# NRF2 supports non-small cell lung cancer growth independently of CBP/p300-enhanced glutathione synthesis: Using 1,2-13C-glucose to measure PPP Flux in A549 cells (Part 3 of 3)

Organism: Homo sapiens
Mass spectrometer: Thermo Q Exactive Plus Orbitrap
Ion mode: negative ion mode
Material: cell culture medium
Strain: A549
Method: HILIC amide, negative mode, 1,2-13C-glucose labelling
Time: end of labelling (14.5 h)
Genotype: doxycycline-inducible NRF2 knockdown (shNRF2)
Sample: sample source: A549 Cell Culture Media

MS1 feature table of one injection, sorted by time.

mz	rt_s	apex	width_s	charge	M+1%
150.066	55	3.1e5	3	-	-
144.056	55	3.1e5	3	-	-
198.078	55	3.0e5	3	-	-
134.035	55	2.9e5	4	-	-
146.071	55	2.8e5	3	-	-
173.082	55	2.8e5	2	-	-
172.062	55	2.8e5	3	-	-
122.035	55	2.6e5	3	-	-
138.066	55	2.6e5	3	-	-
134.071	55	2.5e5	3	-	-
183.067	55	2.3e5	2	-	-
681.297	55	2.3e5	3	1	35
107.024	55	2.3e5	4	-	-
161.082	55	2.2e5	3	-	-
225.089	55	2.2e5	2	-	-
162.066	55	2.1e5	3	-	-
175.062	55	2.1e5	3	-	-
359.296	55	2.1e5	3	-	-
200.094	55	2.1e5	4	-	-
237.089	55	2.0e5	2	-	-
177.077	55	1.9e5	2	-	-
212.094	55	1.8e5	4	-	-
205.072	55	1.7e5	3	-	-
185.082	55	1.7e5	4	-	-
349.252	55	1.3e5	3	-	-
227.105	55	1.2e5	3	-	-
115.029	55	1.2e5	3	-	-
161.046	55	1.2e5	6	-	-
121.040	55	1.2e5	6	-	-
479.374	55	1.2e5	2	-	-
216.089	55	1.1e5	4	-	-
160.051	55	1.1e5	4	-	-
133.040	55	1.1e5	2	-	-
119.024	55	1.0e5	3	-	-
112.984	55	9.4e5	1	-	-
97.040	55	2.9e5	3	-	-
213.089	55	2.0e5	3	-	-
210.078	55	1.8e5	3	-	-
189.077	55	1.7e5	4	-	-
156.056	55	1.3e5	3	-	-
190.073	55	1.0e5	3	-	-
695.313	55	1.4e6	3	1	38
407.248	55	1.5e6	3	1	28
225.062	55	6.2e5	3	-	-
248.846	55	3.4e5	3	-	-
107.037	55	1.9e5	3	-	-
149.046	55	1.5e5	3	-	-
595.543	55	1.3e5	2	-	-
174.078	55	1.3e5	4	-	-
169.051	55	1.2e5	2	-	-
213.963	55	1.1e5	4	-	-
166.040	56	3.9e5	4	-	-
96.055	56	2.7e5	4	-	-
527.236	56	1.6e5	2	-	-
142.040	56	1.5e5	3	-	-
108.019	56	1.5e5	3	-	-
471.943	56	1.2e5	1	-	-
235.064	56	1.0e5	4	-	-
339.327	56	3.1e5	3	1	27
188.094	56	1.4e5	1	-	-
239.105	56	1.2e5	3	-	-
388.156	56	4.1e5	3	1	27
351.185	56	1.9e5	2	-	-
343.171	56	1.7e5	3	1	30
312.299	56	1.1e5	3	-	-
521.083	56	2.8e5	4	1	50
311.296	57	4.5e5	3	-	-
390.240	57	1.6e5	3	-	-
92.020	57	1.3e5	3	-	-
314.078	57	1.6e6	3	-	-
315.075	57	1.3e6	2	1	11
119.016	57	1.0e6	41	-	-
225.007	57	7.1e5	1	-	-
93.000	57	4.5e5	1	-	-
507.031	57	4.1e5	2	1	45
149.008	57	3.3e5	1	-	-
233.155	57	3.3e5	3	1	23
99.925	57	1.9e5	2	-	-
74.990	57	1.6e5	1	-	-
381.196	57	1.5e5	2	-	-
70.816	57	1.4e5	2	-	-
279.233	57	1.2e5	5	-	-
371.066	57	1.5e6	2	1	29
281.249	57	1.1e6	3	1	17
437.241	57	1.0e6	3	1	19
224.027	57	9.6e5	4	1	7
225.025	57	6.6e5	3	-	-
126.904	57	6.5e5	2	-	-
375.042	57	6.2e5	4	-	-
300.026	57	4.3e5	2	-	-
242.176	57	4.1e5	3	1	15
365.267	57	4.0e5	3	1	29
249.100	57	3.6e5	3	-	-
658.517	57	3.6e5	2	1	38
359.048	57	3.5e5	2	1	31
301.023	57	3.3e5	2	-	-
389.077	57	3.1e5	2	-	-
167.019	57	2.8e5	1	-	-
431.033	57	2.7e5	2	1	30
329.270	57	2.5e5	3	1	25
410.222	57	2.2e5	3	-	-
297.280	57	2.1e5	3	-	-
392.847	57	1.8e5	2	-	-
345.032	57	1.8e5	2	-	-
383.190	57	1.8e5	3	-	-
259.813	57	1.7e5	2	-	-
482.783	57	1.6e5	1	-	-
277.166	57	1.6e5	2	-	-
249.025	57	1.6e5	1	-	-
369.301	57	1.5e5	4	1	26
484.783	57	1.4e5	2	-	-
241.039	57	1.3e5	2	-	-
375.024	57	1.2e5	4	-	-
211.134	57	1.2e5	4	-	-
93.018	57	1.1e5	1	-	-
140.024	57	1.1e5	2	-	-
251.059	57	1.0e5	12	-	-
379.252	58	1.3e6	3	1	24
420.251	58	1.3e6	3	1	28
337.236	58	5.0e5	4	1	27
488.238	58	3.6e5	2	1	43
417.251	58	2.1e5	2	-	-
186.113	58	2.1e5	3	-	-
417.322	58	1.7e5	2	-	-
261.813	58	1.4e5	2	-	-
539.505	58	1.4e5	2	-	-
267.233	58	1.2e5	3	-	-
117.020	58	1.2e5	2	-	-
403.289	58	1.1e5	3	-	-
413.222	58	1.1e5	4	-	-
219.102	58	5.9e5	3	1	15
630.486	58	4.7e5	2	1	41
237.149	58	3.6e5	3	-	-
104.024	58	3.6e5	1	-	-
68.994	58	3.1e5	3	-	-
433.066	58	3.1e5	4	1	44
492.181	58	2.9e5	4	-	-
301.239	58	2.5e5	3	1	18
171.102	58	2.0e5	6	-	-
117.018	58	1.9e5	8	-	-
581.050	58	1.9e5	4	-	-
315.254	58	1.9e5	3	-	-
63.808	58	1.6e5	3	-	-
421.299	58	1.5e5	3	1	28
156.004	58	1.3e5	1	-	-
582.050	58	1.3e5	4	-	-
326.270	58	1.2e5	3	-	-
179.037	58	1.0e6	1	1	6
156.000	58	2.7e5	5	-	-
285.065	58	2.2e5	2	-	-
156.998	58	2.0e5	6	-	-
434.012	58	1.3e5	3	-	-
351.221	59	1.6e6	3	1	18
224.032	59	2.1e5	4	-	-
393.268	59	1.4e5	3	-	-
323.221	59	1.3e5	3	-	-
493.183	59	1.2e5	2	-	-
451.023	59	1.1e5	3	-	-
91.029	59	1.2e6	1	1	8
241.217	59	1.1e6	3	-	-
374.045	59	9.0e5	5	-	-
299.044	59	4.5e5	4	-	-
433.012	59	3.9e5	2	-	-
277.145	59	2.8e5	3	-	-
253.217	59	2.3e5	4	-	-
505.049	59	1.4e5	3	-	-
207.012	59	5.6e5	3	1	13
298.046	59	5.5e5	4	-	-
315.058	59	4.1e5	3	1	23
178.061	59	1.9e5	2	-	-
357.014	59	1.5e5	4	-	-
193.090	59	1.4e5	3	-	-
528.071	59	1.3e5	3	-	-
95.979	59	1.0e5	3	-	-
117.928	60	1.3e6	6	1	9
127.000	60	7.9e5	7	-	-
114.933	60	6.6e5	9	-	-
101.023	60	6.5e5	2	-	-
73.028	60	4.6e5	6	-	-
129.091	60	3.6e5	20	-	-
317.212	60	1.7e5	3	-	-
355.158	60	1.6e5	4	-	-
376.043	60	1.2e5	3	-	-
514.018	60	1.1e5	3	-	-
435.009	60	1.0e5	1	-	-
118.926	60	3.4e5	5	-	-
249.097	60	3.2e5	2	-	-
158.060	60	2.9e5	3	-	-
427.033	60	2.5e5	2	1	30
242.220	60	1.9e5	3	-	-
99.925	60	1.8e5	5	-	-
333.220	60	1.7e5	3	1	31
165.022	60	1.6e5	3	-	-
169.877	60	1.6e5	8	-	-
390.848	60	1.5e5	8	-	-
305.082	60	1.3e5	2	-	-
390.204	60	1.1e5	1	-	-
323.190	60	1.1e5	3	-	-
454.052	60	7.2e5	2	1	30
134.046	60	5.1e5	50	-	-
213.186	60	2.5e5	4	-	-
160.934	60	1.4e5	9	-	-
606.047	60	1.2e5	2	1	40
445.200	60	1.1e5	2	-	-
297.244	60	1.0e6	3	1	20
248.846	60	3.7e5	5	-	-
277.181	60	3.5e5	3	1	20
155.070	60	1.5e5	5	-	-
169.992	61	1.5e5	4	-	-
299.259	61	9.7e5	3	1	20
138.019	61	3.5e5	2	-	-
377.004	61	1.6e5	5	1	29
440.000	61	1.5e5	3	-	-
199.006	61	1.5e5	3	-	-
358.993	61	1.1e5	6	-	-
166.040	61	8.6e5	3	1	9
149.009	61	4.0e5	2	-	-
211.046	61	3.7e5	2	-	-
242.038	61	1.6e5	2	-	-
241.039	62	1.1e6	3	-	-
380.033	62	1.1e6	3	1	21
269.212	62	5.4e5	3	1	18
199.170	62	4.9e5	3	1	16
195.905	62	4.1e5	7	-	-
109.040	62	4.1e5	2	-	-
249.100	62	3.8e5	3	-	-
226.060	62	3.7e5	2	1	13
68.013	62	3.6e5	3	-	-
263.165	62	3.0e5	3	1	21
248.990	62	2.1e5	3	-	-
119.975	62	1.5e5	7	-	-
144.044	62	1.3e5	3	-	-
137.023	62	1.3e5	4	-	-
301.060	62	1.2e5	2	-	-
243.036	62	1.2e5	3	-	-
116.933	62	1.2e5	1	-	-
309.171	62	1.1e5	5	-	-
353.014	62	4.2e5	3	1	21
96.959	63	5.8e5	3	-	-
136.051	63	2.4e5	2	-	-
135.044	63	1.7e5	4	-	-
121.028	63	6.3e5	5	1	9
107.035	63	6.0e5	2	-	-
92.024	63	5.3e5	1	-	-
132.056	63	4.5e5	2	-	-
145.051	63	4.3e5	2	-	-
151.039	63	3.9e5	3	1	13
130.040	63	3.8e5	2	-	-
131.035	63	3.6e5	1	-	-
116.024	63	3.5e5	1	-	-
90.009	63	3.4e5	1	-	-
124.050	63	3.3e5	3	-	-
447.135	63	3.3e5	3	1	24
120.056	63	3.2e5	2	-	-
133.051	63	2.7e5	2	-	-
82.953	63	2.5e5	3	-	-
95.024	63	2.4e5	3	-	-
157.051	63	2.2e5	2	-	-
159.066	63	2.2e5	3	-	-
122.035	63	2.1e5	2	-	-
148.051	63	2.0e5	2	-	-
121.051	63	1.9e5	2	-	-
186.078	63	1.6e5	2	-	-
134.035	63	1.6e5	2	-	-
315.229	63	1.4e5	3	-	-
134.071	63	1.3e5	2	-	-
116.933	63	1.2e5	2	-	-
209.969	63	1.1e5	3	-	-
96.055	63	1.1e5	2	-	-
293.176	63	1.1e6	3	1	18
532.029	63	1.4e5	3	1	41
253.144	63	1.2e5	3	-	-
356.172	63	1.1e5	3	-	-
271.228	64	3.1e5	3	-	-
256.961	64	1.1e5	8	-	-
347.200	64	1.0e5	3	-	-
117.928	65	1.1e6	4	-	-
272.883	65	3.9e5	6	-	-
208.934	65	3.5e5	7	-	-
159.938	65	1.4e5	26	-	-
210.931	65	1.4e5	7	-	-
192.911	65	1.3e5	2	-	-
116.933	65	1.8e5	6	-	-
248.847	65	3.3e5	5	-	-
249.096	65	2.5e5	1	-	-
91.029	66	8.5e5	5	-	-
107.035	66	7.9e5	1	-	-
145.051	66	6.7e5	1	1	9
132.056	66	6.3e5	1	-	-
120.056	66	4.8e5	1	-	-
130.040	66	4.3e5	1	-	-
131.035	66	3.7e5	1	-	-
186.078	66	3.7e5	1	-	-
157.051	66	3.6e5	1	-	-
118.040	66	3.4e5	1	-	-
171.067	66	3.2e5	1	-	-
133.051	66	3.0e5	2	-	-
121.051	66	2.7e5	1	-	-
105.045	66	2.6e5	1	-	-
148.051	66	2.5e5	1	-	-
173.082	66	1.7e5	1	-	-
198.078	66	1.6e5	1	-	-
96.055	66	1.6e5	2	-	-
144.056	66	1.5e5	2	-	-
172.062	66	1.3e5	6	-	-
200.094	66	1.3e5	1	-	-
185.082	66	1.1e5	1	-	-
182.045	66	1.1e5	3	-	-
157.122	66	1.3e6	3	1	11
249.100	67	3.9e5	3	-	-
97.039	67	3.6e5	3	-	-
162.913	67	1.9e5	1	-	-
129.055	67	4.1e5	2	-	-
517.977	67	1.2e5	4	1	29
196.853	67	1.1e5	3	-	-
225.926	68	1.2e6	3	-	-
136.891	68	6.5e5	4	-	-
115.920	68	2.0e5	4	-	-
159.918	68	1.2e5	3	-	-
132.899	68	1.0e5	7	-	-
381.882	68	4.5e5	11	-	-
383.881	68	4.5e5	6	-	-
248.846	68	3.6e5	3	-	-
162.913	68	2.7e5	2	1	15
259.166	68	2.6e5	3	1	14
135.894	68	2.4e5	4	-	-
243.899	68	1.9e5	2	-	-
248.990	68	1.8e5	16	-	-
560.876	68	1.6e5	4	-	-
221.874	68	1.4e5	3	-	-
132.867	68	1.2e5	4	-	-
240.902	68	1.0e5	2	-	-
458.010	68	5.4e5	3	1	31
248.987	68	4.7e5	83	-	-
248.984	68	4.7e5	11	-	-
66.009	68	1.8e5	2	-	-
129.990	68	1.7e5	4	-	-
63.991	68	1.2e5	3	-	-
306.014	69	1.1e6	2	-	-
353.049	69	4.3e5	3	1	26
315.254	69	2.7e5	3	1	35
401.088	69	2.1e5	3	1	24
307.013	69	1.7e5	2	-	-
242.007	69	1.6e5	2	-	-
308.011	69	1.2e5	2	-	-
239.032	69	1.1e5	2	-	-
143.107	69	4.3e5	11	1	10
226.006	69	3.4e5	2	-	-
243.018	69	2.8e5	2	-	-
302.985	69	1.9e5	4	-	-
167.019	69	1.5e5	2	-	-
199.133	69	1.2e5	5	-	-
213.149	69	1.1e5	6	-	-
145.051	69	5.6e5	5	-	-
107.043	69	4.5e5	4	-	-
157.051	69	2.7e5	5	-	-
186.078	69	2.5e5	2	-	-
159.067	69	2.5e5	2	-	-
198.078	69	1.3e5	2	-	-
177.077	69	1.1e5	3	-	-
209.118	69	5.2e5	4	-	-
227.004	69	3.5e5	2	-	-
130.040	69	3.4e5	5	-	-
303.039	69	1.8e5	2	-	-
134.071	69	1.3e5	3	-	-
134.035	69	1.2e5	3	-	-
278.995	70	1.6e5	3	-	-
249.100	70	3.3e5	4	-	-
127.000	71	6.3e5	12	-	-
169.877	71	1.7e5	6	-	-
91.029	72	7.6e5	4	-	-
248.846	72	3.2e5	3	-	-
185.118	73	1.2e5	8	-	-
95.951	73	1.2e5	5	-	-
117.927	73	1.1e6	3	-	-
114.933	73	5.2e5	11	-	-
115.003	73	3.0e5	6	-	-
167.877	73	2.2e5	16	-	-
116.930	73	1.8e5	1	-	-
313.931	73	1.6e5	6	-	-
169.877	73	1.4e5	7	-	-
99.924	73	1.3e5	4	-	-
196.903	73	1.3e5	3	-	-
90.009	73	2.1e5	2	-	-
112.954	73	1.3e5	3	-	-
129.091	73	6.5e5	3	1	8
265.075	73	5.5e5	5	1	11
249.100	73	3.3e5	3	-	-
267.091	74	5.1e5	29	-	-
115.014	74	1.2e5	3	-	-
83.024	74	1.2e6	3	-	-
154.993	74	1.9e5	6	-	-
231.135	74	3.8e5	2	-	-
575.222	74	3.1e5	1	1	30
433.017	74	2.9e5	2	1	28
548.203	74	2.6e5	1	-	-
443.958	74	2.6e5	2	1	29
396.087	74	1.9e5	1	-	-
512.226	74	1.7e5	1	1	27
171.113	74	1.3e5	1	-	-
